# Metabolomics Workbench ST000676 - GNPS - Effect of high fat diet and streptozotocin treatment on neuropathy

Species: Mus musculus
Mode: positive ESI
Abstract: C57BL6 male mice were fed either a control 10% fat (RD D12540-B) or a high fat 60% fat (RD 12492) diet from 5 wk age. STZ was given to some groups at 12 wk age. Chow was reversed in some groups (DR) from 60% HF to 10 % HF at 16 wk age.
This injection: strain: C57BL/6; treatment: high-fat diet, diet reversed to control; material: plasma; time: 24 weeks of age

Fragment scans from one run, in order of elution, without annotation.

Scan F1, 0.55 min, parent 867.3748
strong (>30%): 453.1671
medium (5-30%): 454.8832 867.3719

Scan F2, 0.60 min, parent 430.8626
strong (>30%): 133.0641 297.1352
medium (5-30%): 414.2022 279.1198 279.1329 119.0871 413.1897 415.2073 396.1871
weak (<5%): 135.0811 151.0734

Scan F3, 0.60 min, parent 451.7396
strong (>30%): 435.1538 435.3187 434.3436 435.1862
medium (5-30%): 239.1524 433.3480 398.3289 229.0072
weak (<5%): 89.0555

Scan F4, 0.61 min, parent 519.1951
strong (>30%): 437.1951
medium (5-30%): 519.1929

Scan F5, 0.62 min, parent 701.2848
strong (>30%): 453.1673 437.1949 701.2853
medium (5-30%): 455.1726 581.2548
weak (<5%): 454.1719

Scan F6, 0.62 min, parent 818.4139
strong (>30%): 415.2136 432.2390 818.4145
medium (5-30%): 387.1819 404.2084 119.0862 281.1389

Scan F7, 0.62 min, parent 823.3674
strong (>30%): 437.1947 823.3694
medium (5-30%): 409.1622

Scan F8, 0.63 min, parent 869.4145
strong (>30%): 455.1694 454.1723 453.1683

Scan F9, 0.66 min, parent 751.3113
strong (>30%): 437.1939
medium (5-30%): 751.3103 453.1686 337.1049

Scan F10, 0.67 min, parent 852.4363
strong (>30%): 438.1984 437.1935

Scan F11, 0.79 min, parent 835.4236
strong (>30%): 421.2205 835.4223
medium (5-30%): 437.1937

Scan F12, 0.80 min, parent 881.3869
strong (>30%): 467.1840
medium (5-30%): 453.1681 881.3867

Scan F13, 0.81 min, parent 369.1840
strong (>30%): 313.1202 369.1850
medium (5-30%): 257.0591 83.0508 175.0151
weak (<5%): 227.0514

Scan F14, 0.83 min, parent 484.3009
strong (>30%): 484.3042 88.1130
medium (5-30%): 467.3545
weak (<5%): 69.0468 449.3545 283.1762 416.2104 119.0841 467.3127 467.3759 88.0776 431.3694 449.3305

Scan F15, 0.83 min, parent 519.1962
strong (>30%): 437.1949
medium (5-30%): 459.1759 519.1962 416.2168
weak (<5%): 502.2891

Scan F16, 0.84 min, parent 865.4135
strong (>30%): 451.2093 865.4059 453.1681
medium (5-30%): 437.1938 451.1465

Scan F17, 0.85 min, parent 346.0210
strong (>30%): 346.0200
medium (5-30%): 302.0287 329.0062 284.0220 214.0494
weak (<5%): 242.0098 115.1235 196.0425 98.9851 328.0118 256.0275 258.0378 212.0326 154.0281

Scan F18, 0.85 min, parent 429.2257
strong (>30%): 429.2317 119.0863
medium (5-30%): 133.1004 313.1207 369.1833
weak (<5%): 135.0820 257.0630 149.0993 59.0639 133.0652 309.1694 309.1848

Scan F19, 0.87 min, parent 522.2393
strong (>30%): 449.1485 393.0857
medium (5-30%): 522.2377 505.2179 337.0224

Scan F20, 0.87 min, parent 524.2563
strong (>30%): 451.1653
medium (5-30%): 524.2550 395.1011 331.1312 507.2278 387.1944 433.1542
weak (<5%): 377.0922

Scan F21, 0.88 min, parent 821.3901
strong (>30%): 437.1935 407.1830 453.1682 821.3855
medium (5-30%): 407.1354

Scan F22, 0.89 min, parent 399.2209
strong (>30%): 343.1316
medium (5-30%): 317.1153 287.0683 119.0860 227.0478
weak (<5%): 175.0142 338.9699 235.1483

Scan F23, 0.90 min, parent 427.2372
strong (>30%): 427.2335
medium (5-30%): 59.0627 410.3199
weak (<5%): 391.3180 363.3248 409.3298 119.0854 293.2507 344.9829

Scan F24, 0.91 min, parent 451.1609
strong (>30%): 451.1593
medium (5-30%): 395.1024 331.1318 434.1800 433.1565 387.1920 377.0907
weak (<5%): 175.0139 119.0854 339.0342 165.0319 275.0644 120.0882 321.0319

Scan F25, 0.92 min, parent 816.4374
strong (>30%): 415.2113 251.1272 816.4349 385.2010 432.2371
medium (5-30%): 402.2267 133.0645 119.0851 281.1374

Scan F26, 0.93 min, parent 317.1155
strong (>30%): 317.1163
medium (5-30%): 282.2520 300.2610
weak (<5%): 256.9634 264.2405 257.1964 299.2648 123.1185 281.2414 83.0866

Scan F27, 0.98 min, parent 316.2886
strong (>30%): 281.2475 299.2593
medium (5-30%): 263.2371 316.2858 253.2512 245.2241

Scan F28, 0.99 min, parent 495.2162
strong (>30%): 495.2155
medium (5-30%): 184.0722
weak (<5%): 185.0763 435.1558 124.9992 437.2002

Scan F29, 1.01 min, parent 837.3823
strong (>30%): 453.1705 423.1593
medium (5-30%): 837.3724 495.2180
weak (<5%): 437.2009

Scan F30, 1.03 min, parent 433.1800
strong (>30%): 416.2160 119.0852
medium (5-30%): 120.0886 135.0795 282.1437 136.0833 281.1395

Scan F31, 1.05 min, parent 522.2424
strong (>30%): 505.2241 522.2488 449.1539
medium (5-30%): 393.0870 105.0699 385.1586 265.1078 119.0492
weak (<5%): 479.2210 337.0341

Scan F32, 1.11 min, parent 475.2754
strong (>30%): 475.2732
medium (5-30%): 440.2494 458.2598 59.0617
weak (<5%): 119.0856 161.1356 457.3463 262.1153 162.1354 60.0634 415.2236 458.3398 263.1208 261.1151

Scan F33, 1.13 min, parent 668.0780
strong (>30%): 668.0731
medium (5-30%): 516.0530 606.2891 359.0013 608.2892
weak (<5%): 511.0252 390.9873 496.0224 367.1966 610.3649 495.9990 503.0556 461.2036 374.9932

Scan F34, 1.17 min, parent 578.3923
strong (>30%): 520.3415 184.0733
medium (5-30%): 578.3939
weak (<5%): 502.3302

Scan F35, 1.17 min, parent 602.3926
strong (>30%): 544.3411
medium (5-30%): 184.0734 602.3949 526.3311

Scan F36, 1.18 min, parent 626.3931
strong (>30%): 568.3418
medium (5-30%): 184.0735 626.3943 550.3314

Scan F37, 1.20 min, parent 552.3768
strong (>30%): 494.3250
medium (5-30%): 552.3773 184.0724 476.3151

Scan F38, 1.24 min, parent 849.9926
strong (>30%): 590.3251 566.3229 849.9886
medium (5-30%): 542.3234 531.2481 507.2483 591.3282 567.3384
weak (<5%): 568.3315 606.3026 568.3539

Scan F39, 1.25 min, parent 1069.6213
strong (>30%): 544.3409 1069.6359
medium (5-30%): 568.3414

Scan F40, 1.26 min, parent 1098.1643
strong (>30%): 1098.1511
medium (5-30%): 1085.6605 1086.6593 566.3251 1087.6801 542.3212 544.3387 590.3243 1040.6720 568.3409 567.3266
weak (<5%): 1062.6741 1061.6528 520.3423

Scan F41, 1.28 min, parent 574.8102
strong (>30%): 574.8073 515.2708 566.3156
medium (5-30%): 279.1533 503.1924 567.3159 343.1884 184.0734 149.0222 507.2464 558.3030 543.3216 542.3159 479.1892

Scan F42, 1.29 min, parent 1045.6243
strong (>30%): 520.3419 1045.6321 544.3428
weak (<5%): 568.3425

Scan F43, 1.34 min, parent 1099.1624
strong (>30%): 1099.1565
medium (5-30%): 1087.6799 1088.6807 1086.6646 1085.6565
weak (<5%): 544.3375 566.3185 1063.6677 567.3231 542.3205 568.3307 1064.6660 545.3450 1064.7006

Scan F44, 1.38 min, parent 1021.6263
strong (>30%): 520.3418 1021.6309
medium (5-30%): 544.3413 496.3413

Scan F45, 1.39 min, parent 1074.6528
strong (>30%): 1074.6588 1063.6674
medium (5-30%): 1061.6580 520.3391 542.3222 1039.6742 544.3391 1062.6652
weak (<5%): 1016.6736 566.3209 543.3225 521.3419 1064.6865 545.3446

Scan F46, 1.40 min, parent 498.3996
strong (>30%): 184.0728 185.0760 186.0771
medium (5-30%): 327.2035 480.3360 481.3784

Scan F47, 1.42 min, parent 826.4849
strong (>30%): 566.3245 826.4917 542.3245 567.3231
medium (5-30%): 507.2510 543.3290 483.2518 508.2547 544.3366 568.3337 722.2952 590.3408 569.3431 591.3260

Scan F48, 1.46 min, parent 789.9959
strong (>30%): 542.3226 518.3193
medium (5-30%): 520.3370 483.2476 566.3249 496.3404 543.3233 519.3259 459.2502 534.2963 184.0724 104.1067 544.3453
weak (<5%): 521.3378

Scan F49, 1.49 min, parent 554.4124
strong (>30%): 496.3406
medium (5-30%): 184.0736 478.3304

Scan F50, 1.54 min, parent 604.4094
strong (>30%): 546.3562
medium (5-30%): 604.4066 184.0727 528.3463

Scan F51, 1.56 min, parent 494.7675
strong (>30%): 184.0745 228.9995 435.1630 104.1118

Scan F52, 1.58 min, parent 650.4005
strong (>30%): 650.4018 568.3384 184.0732
medium (5-30%): 509.2646 487.2174 590.3184 518.3202 496.3409
weak (<5%): 509.2972 632.4091 632.3793

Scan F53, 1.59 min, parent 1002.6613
strong (>30%): 1002.6604 991.6765
medium (5-30%): 496.3366 992.6779 518.3232

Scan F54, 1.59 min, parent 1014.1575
strong (>30%): 518.3245 1014.1592 519.3259
medium (5-30%): 459.2489 460.2550

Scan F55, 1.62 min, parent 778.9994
strong (>30%): 518.3242 778.9959 544.3375
medium (5-30%): 459.2505 496.3391 485.2641 519.3229

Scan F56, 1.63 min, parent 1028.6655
strong (>30%): 1028.6716
medium (5-30%): 496.3418 1014.6617 992.6777 1013.6613 1017.6892 991.6756 1015.6708 993.6761 518.3221
weak (<5%): 497.3434 519.3218 1018.6990 546.3508

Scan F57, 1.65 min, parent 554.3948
strong (>30%): 496.3402
medium (5-30%): 554.3932 184.0733 478.3303

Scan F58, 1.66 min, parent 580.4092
strong (>30%): 522.3566
medium (5-30%): 184.0732
weak (<5%): 504.3440

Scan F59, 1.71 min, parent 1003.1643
strong (>30%): 1003.1633 991.6798 992.6810
medium (5-30%): 496.3424 518.3280 497.3481
weak (<5%): 522.3566 519.3323 993.6794

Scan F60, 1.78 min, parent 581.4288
strong (>30%): 523.3606
medium (5-30%): 522.3573 184.0733 505.3499

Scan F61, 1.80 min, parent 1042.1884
strong (>30%): 1042.1793
medium (5-30%): 1017.6902 1039.6655 522.3554 1018.6973 1040.6830 544.3414
weak (<5%): 523.3505 518.3247 545.3423 1040.6387 496.3371 485.2595 1019.6912

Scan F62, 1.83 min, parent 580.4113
strong (>30%): 522.3560
medium (5-30%): 580.4078 184.0737 504.3470

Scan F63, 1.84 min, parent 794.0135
strong (>30%): 544.3387 522.3564
medium (5-30%): 794.0135 485.2643

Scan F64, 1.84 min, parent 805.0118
strong (>30%): 544.3393 805.0096
medium (5-30%): 485.2672 545.3419

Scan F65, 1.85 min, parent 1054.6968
strong (>30%): 1054.6936
medium (5-30%): 1043.7070 522.3561 544.3392
weak (<5%): 545.3501 533.3421 532.3404 1044.7229

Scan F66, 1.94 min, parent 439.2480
strong (>30%): 439.2460 319.1942
medium (5-30%): 379.2182 207.0993 135.0806 263.1261
weak (<5%): 161.1305 133.0639 305.1750 159.1173 119.0876

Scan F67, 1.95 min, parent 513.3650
strong (>30%): 457.1526 513.3648

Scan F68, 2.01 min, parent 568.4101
strong (>30%): 510.3581
medium (5-30%): 568.4100 184.0733 492.3470

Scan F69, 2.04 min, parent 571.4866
strong (>30%): 372.2324 371.2280 133.0856
medium (5-30%): 554.4348 512.2841 177.1116 89.0600 513.3668 134.0890 178.1147
weak (<5%): 221.1382 328.2019

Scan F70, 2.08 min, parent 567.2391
strong (>30%): 567.2416
medium (5-30%): 59.0623 447.2760
weak (<5%): 526.2422 509.3732 507.1733 508.2433 507.3015 146.9823 507.2687 526.2184 507.3254 104.1069 509.3944

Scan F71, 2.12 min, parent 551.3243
strong (>30%): 534.2851
medium (5-30%): 119.0860 120.0891 400.2104
weak (<5%): 533.2816

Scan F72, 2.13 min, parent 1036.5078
strong (>30%): 531.2758 548.3025 1036.5173
medium (5-30%): 397.2007

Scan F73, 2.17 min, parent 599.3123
strong (>30%): 599.3124 531.2745
medium (5-30%): 119.0847 69.0462 219.1743 397.1980
weak (<5%): 111.0931 411.1778 263.1339 133.0663 470.2372 237.1671

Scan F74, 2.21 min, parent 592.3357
strong (>30%): 592.3375
medium (5-30%): 551.4335 295.1939
weak (<5%): 59.0618 557.4546 551.2390 551.1536 533.2835 557.4724 495.0852 495.0636 279.2332 533.2582 575.4723

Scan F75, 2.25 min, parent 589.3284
strong (>30%): 589.3280 59.0631
weak (<5%): 587.4556 531.2751

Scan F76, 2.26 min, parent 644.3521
strong (>30%): 644.3465 546.3531 562.3324
medium (5-30%): 531.2725 585.3173 487.2819 461.3206 503.2561 524.3685
weak (<5%): 541.2238 603.2338 341.3036 609.4566 603.2561

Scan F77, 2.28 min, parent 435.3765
strong (>30%): 435.3811
medium (5-30%): 59.0628 229.0013 377.2023 417.3445 183.0367
weak (<5%): 165.0310 346.0288 377.2624 394.1410 357.9389 240.0954 418.2070 418.2388

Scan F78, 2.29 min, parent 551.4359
strong (>30%): 295.1934 184.0722 534.2869
medium (5-30%): 185.0751 119.0866 120.0898
weak (<5%): 237.1632 533.3644 439.1440

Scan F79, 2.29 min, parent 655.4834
strong (>30%): 301.2101 655.4869 377.2678
medium (5-30%): 301.1430 524.3740 638.2957
weak (<5%): 614.1826

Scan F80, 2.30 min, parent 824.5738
strong (>30%): 824.5776 546.3544
medium (5-30%): 465.2342 487.2810 568.3378

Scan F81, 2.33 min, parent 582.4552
strong (>30%): 524.3724
medium (5-30%): 184.0736 506.3632

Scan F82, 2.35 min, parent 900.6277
strong (>30%): 546.3544
medium (5-30%): 840.5460 644.3241 487.2826

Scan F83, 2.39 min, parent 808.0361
strong (>30%): 546.3542
medium (5-30%): 808.0333 487.2793 547.3578

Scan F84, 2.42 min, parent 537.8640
strong (>30%): 530.3742 529.3740 537.8606 184.0732 487.2940 471.3144
medium (5-30%): 470.3074 487.2730 281.0562 283.0466 526.3617 521.1347 525.3665 59.0625

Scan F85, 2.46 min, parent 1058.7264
strong (>30%): 1047.7410 1058.7244
medium (5-30%): 524.3727 1048.7411 546.3528

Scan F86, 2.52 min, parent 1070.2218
strong (>30%): 546.3515 1070.2161 547.3578
medium (5-30%): 487.2803 488.2861

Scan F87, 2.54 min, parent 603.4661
strong (>30%): 603.4651 321.2099
weak (<5%): 339.2176 542.2156

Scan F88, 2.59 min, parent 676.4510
strong (>30%): 676.4547 616.1779
medium (5-30%): 184.0730

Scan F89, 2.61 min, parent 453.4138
strong (>30%): 239.1489 436.3712 240.1526 133.0851
medium (5-30%): 89.0600 134.0899 177.1100

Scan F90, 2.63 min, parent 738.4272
strong (>30%): 738.4175 637.3065
medium (5-30%): 102.1280 581.2449
weak (<5%): 102.0912 525.1826

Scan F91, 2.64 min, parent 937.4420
strong (>30%): 659.2901 937.4451 301.1419
